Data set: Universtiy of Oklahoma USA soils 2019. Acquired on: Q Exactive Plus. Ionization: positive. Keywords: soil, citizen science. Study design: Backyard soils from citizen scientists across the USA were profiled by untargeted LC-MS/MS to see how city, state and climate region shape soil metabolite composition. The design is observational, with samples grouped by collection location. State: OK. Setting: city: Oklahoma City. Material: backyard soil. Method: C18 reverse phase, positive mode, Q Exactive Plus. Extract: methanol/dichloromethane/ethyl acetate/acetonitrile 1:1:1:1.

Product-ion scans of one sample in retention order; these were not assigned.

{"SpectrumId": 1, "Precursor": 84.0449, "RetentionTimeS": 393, "moz": [56.0502, 63.0688, 84.0448], "h": [205, 8, 1000]}

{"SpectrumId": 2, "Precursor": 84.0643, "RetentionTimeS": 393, "moz": [56.0502], "h": [1000]}

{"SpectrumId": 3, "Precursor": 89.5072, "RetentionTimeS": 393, "moz": [61.0291, 72.0449, 72.0813], "h": [283, 61, 1000]}

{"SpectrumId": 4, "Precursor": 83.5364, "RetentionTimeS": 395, "moz": [52.4386, 56.0503, 60.6415, 68.1002, 70.1896, 72.4381, 75.8523], "h": [153, 246, 137, 127, 1000, 137, 155]}

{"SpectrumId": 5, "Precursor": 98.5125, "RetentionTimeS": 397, "moz": [56.9655, 57.0453, 70.0657], "h": [1000, 46, 47]}

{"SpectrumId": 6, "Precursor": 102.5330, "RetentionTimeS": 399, "moz": [56.9655, 70.0131, 70.0296, 79.0183, 88.0235], "h": [1000, 138, 70, 406, 244]}

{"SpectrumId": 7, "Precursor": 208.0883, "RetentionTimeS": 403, "moz": [84.9601, 102.9705, 125.9862, 143.9966, 167.0126], "h": [1000, 155, 183, 241, 81]}

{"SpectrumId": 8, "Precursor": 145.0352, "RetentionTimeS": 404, "moz": [62.9297, 78.9974, 97.0079, 103.9558, 121.9661, 122.0193, 145.0351], "h": [159, 55, 135, 41, 364, 1000, 235]}

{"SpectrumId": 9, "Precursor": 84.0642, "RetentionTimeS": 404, "moz": [56.0502], "h": [1000]}

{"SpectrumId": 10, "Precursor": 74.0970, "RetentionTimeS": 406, "moz": [56.0502, 57.0342, 57.0705, 70.8689, 74.0970], "h": [135, 81, 12, 27, 1000]}

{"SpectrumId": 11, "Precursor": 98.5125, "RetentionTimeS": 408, "moz": [56.9655, 57.0454, 70.9331], "h": [1000, 55, 57]}

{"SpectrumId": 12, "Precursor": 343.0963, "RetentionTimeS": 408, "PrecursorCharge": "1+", "moz": [56.9655, 105.0338, 129.0220, 131.0380, 147.0324, 149.0484, 163.0751, 167.0591, 172.0638, 197.0118, 235.0634, 253.0742, 271.0848, 276.0895, 279.0533, 297.0638, 302.0693, 320.0793], "h": [662, 202, 117, 204, 153, 390, 115, 100, 81, 279, 145, 796, 282, 198, 588, 1000, 280, 217]}
